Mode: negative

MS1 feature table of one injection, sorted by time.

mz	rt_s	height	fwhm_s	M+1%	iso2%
705.451	951	2.1e1	8	-	-
222.846	951	1.3e1	4	-	-
217.857	951	1.2e1	3	-	-
234.822	951	3.4e1	11	-	-
713.201	951	2.6e1	4	-	-
409.275	951	1.9e1	8	-	-
176.856	951	1.5e1	5	-	-
174.866	952	2.5e1	13	-	-
123.908	952	1.0e1	5	-	-
114.938	953	2.9e1	12	-	-
374.723	953	1.3e1	5	-	-
495.369	953	1.1e1	6	-	-
451.332	953	1.8e1	5	-	-
485.288	954	3.2e1	5	-	-
455.102	954	1.4e1	2	-	-
487.639	954	9.1e0	3	-	-
201.864	955	2.6e1	6	-	-
272.789	955	1.7e1	6	-	-
281.252	956	3.4e1	4	-	-
171.104	956	2.9e1	4	-	-
325.185	956	2.8e1	3	-	-
241.801	956	1.2e1	4	-	-
150.892	956	9.0e0	6	-	-
407.263	957	1.6e1	3	-	-
714.190	957	1.2e1	5	-	-
408.681	957	1.0e1	3	-	-
210.826	957	1.0e1	4	-	-
197.813	957	1.2e1	5	-	-
925.234	958	2.7e1	9	-	-
162.843	958	1.3e1	5	-	-
217.864	958	1.0e1	5	-	-
218.829	959	2.5e1	8	-	-
132.870	959	8.1e0	8	-	-
201.858	959	3.1e1	5	-	-
407.275	959	1.7e1	5	-	-
499.366	960	2.7e1	5	-	-
338.759	960	1.4e1	4	-	-
141.924	960	1.3e1	4	-	-
713.176	960	3.1e1	9	-	-
185.871	960	9.1e0	3	-	-
685.479	961	1.5e1	5	-	-
657.416	961	9.6e0	5	-	-
409.270	961	2.4e1	4	-	-
208.830	962	2.5e1	8	-	-
815.497	962	1.9e1	3	-	-
114.933	962	1.6e1	3	-	-
176.874	962	7.1e0	5	-	-
272.795	963	1.6e1	6	-	-
184.865	963	3.3e1	9	-	-
153.872	963	9.1e0	4	-	-
805.637	964	2.5e1	3	-	-
201.861	964	3.5e1	5	-	-
325.187	964	2.8e1	6	-	-
102.937	964	2.7e1	7	-	-
114.940	964	2.6e1	3	-	-
118.932	964	1.9e1	4	-	-
216.852	965	3.5e1	4	-	-
160.844	965	1.9e1	9	-	-
481.339	965	1.6e1	6	-	-
425.379	965	8.1e0	6	-	-
236.816	966	1.6e1	8	-	-
299.787	966	1.5e1	4	-	-
473.276	966	8.1e0	5	-	-
235.820	966	1.0e1	5	-	-
656.513	968	2.1e1	3	-	-
102.933	968	1.5e1	3	-	-
118.903	968	1.5e1	7	-	-
172.864	968	9.5e0	5	-	-
135.892	969	1.3e1	7	-	-
114.934	969	2.1e1	13	-	-
118.929	969	1.7e1	5	-	-
433.343	969	1.4e1	6	-	-
310.752	969	1.0e1	5	-	-
765.500	969	8.1e0	6	-	-
349.233	969	5.1e0	6	-	-
714.197	970	1.9e1	4	-	-
656.522	970	2.5e1	3	-	-
160.848	970	1.8e1	4	-	-
202.863	970	1.3e1	6	-	-
141.926	970	1.1e1	3	-	-
641.434	971	1.3e1	5	-	-
198.872	971	1.2e1	8	-	-
407.277	971	2.4e1	6	-	-
482.342	972	1.6e1	3	-	-
169.874	972	1.0e1	4	-	-
109.938	972	9.1e0	9	-	-
102.929	972	8.7e0	3	-	-
353.200	972	8.1e0	5	-	-
135.897	972	1.6e1	10	-	-
374.721	972	1.2e1	4	-	-
150.894	972	8.0e0	5	-	-
225.799	972	7.1e0	5	-	-
294.191	973	9.6e0	5	-	-
274.792	973	1.5e1	5	-	-
637.174	973	1.4e1	6	-	-
451.322	973	1.4e1	4	-	-
492.118	973	9.1e0	5	-	-
482.336	974	1.8e1	5	-	-
341.726	974	1.1e1	5	-	-
657.449	974	7.1e0	5	-	-
145.925	974	7.1e0	3	-	-
187.855	975	9.1e0	4	-	-
197.854	975	1.5e1	4	-	-
102.934	975	1.4e1	5	-	-
188.851	975	5.1e0	4	-	-
201.858	976	3.1e1	4	-	-
713.184	976	2.6e1	9	73	-
705.479	976	2.1e1	5	-	-
118.932	976	2.0e1	9	-	-
199.805	976	1.4e1	5	-	-
308.761	976	1.1e1	3	-	-
406.692	976	9.1e0	7	-	-
627.428	977	2.0e1	5	-	-
517.138	977	7.1e0	4	-	-
174.857	977	6.1e0	4	-	-
184.866	977	2.5e1	12	-	-
772.373	977	5.1e0	3	-	-
628.453	978	8.1e0	5	-	-
283.781	978	6.9e0	6	-	-
339.202	978	2.2e1	3	-	-
198.866	978	2.1e1	5	-	-
208.828	978	1.1e1	6	-	-
153.871	979	7.1e0	5	-	-
164.840	979	8.9e0	6	-	-
483.328	979	4.1e0	4	-	-
901.672	980	2.8e1	5	-	-
216.855	980	2.4e1	4	-	-
482.347	981	1.5e1	5	-	-
457.327	981	1.2e1	6	-	-
805.635	981	2.9e1	9	-	-
125.932	981	2.5e1	17	-	-
887.690	981	1.9e1	4	-	-
126.930	981	9.1e0	6	-	-
339.209	982	1.1e1	5	-	-
454.352	982	6.1e0	5	-	-
926.225	982	2.0e1	5	-	-
219.834	982	1.3e1	7	-	-
120.901	982	9.1e0	7	-	-
574.451	983	3.6e1	9	-	-
195.810	983	2.1e1	3	-	-
705.466	983	1.8e1	6	-	-
135.895	983	1.4e1	9	-	-
808.628	983	1.0e1	6	-	-
691.553	984	1.5e1	7	-	-
102.932	984	1.2e1	4	-	-
845.598	984	9.3e0	4	-	-
137.898	984	9.1e0	5	-	-
888.717	984	9.1e0	4	-	-
236.819	984	2.0e1	8	-	-
889.701	985	7.1e0	6	-	-
118.901	985	1.7e1	6	-	-
927.252	985	1.3e1	6	-	-
132.867	985	8.1e0	5	-	-
195.817	986	2.6e1	6	-	-
805.619	986	3.3e1	4	-	-
235.819	986	1.1e1	5	-	-
218.832	987	2.6e1	6	-	-
184.868	987	2.4e1	6	-	-
807.630	987	1.6e1	6	-	-
627.451	988	1.2e1	5	-	-
425.097	988	6.2e0	2	-	-
293.186	988	3.2e1	6	-	-
457.330	988	1.0e1	3	-	-
141.931	988	6.1e0	4	-	-
383.729	988	5.1e0	5	-	-
197.808	989	3.4e1	4	-	-
507.343	989	1.4e1	4	-	-
667.509	989	1.7e1	5	-	-
901.660	990	3.3e1	4	-	-
925.241	990	3.1e1	3	-	-
218.828	990	2.2e1	5	-	-
180.842	990	6.1e0	4	-	-
831.619	990	6.1e0	3	-	-
695.576	990	9.1e0	6	-	-
807.616	991	1.3e1	4	-	-
453.349	991	9.8e0	5	-	-
791.226	991	6.1e0	5	-	-
120.896	992	4.1e0	6	-	-
160.846	992	2.6e1	8	-	-
216.860	992	1.4e1	6	-	-
485.286	993	2.6e1	10	-	-
120.996	993	2.4e1	3	-	-
473.284	993	9.1e0	3	-	-
162.842	993	2.6e1	10	-	-
887.724	993	1.7e1	4	-	-
691.556	993	1.3e1	5	-	-
481.429	993	7.1e0	5	-	-
263.171	994	3.0e1	7	-	-
926.237	994	2.2e1	5	-	-
917.683	994	1.0e1	5	-	-
494.109	994	6.1e0	3	-	-
102.953	994	5.6e0	3	-	-
806.630	994	3.4e1	9	-	-
235.827	994	1.1e1	3	-	-
132.870	994	8.5e0	3	-	-
711.503	995	3.4e1	9	-	-
195.812	995	1.7e1	5	-	-
125.903	995	1.0e1	3	-	-
713.199	995	3.0e1	8	-	-
197.815	995	2.8e1	4	-	-
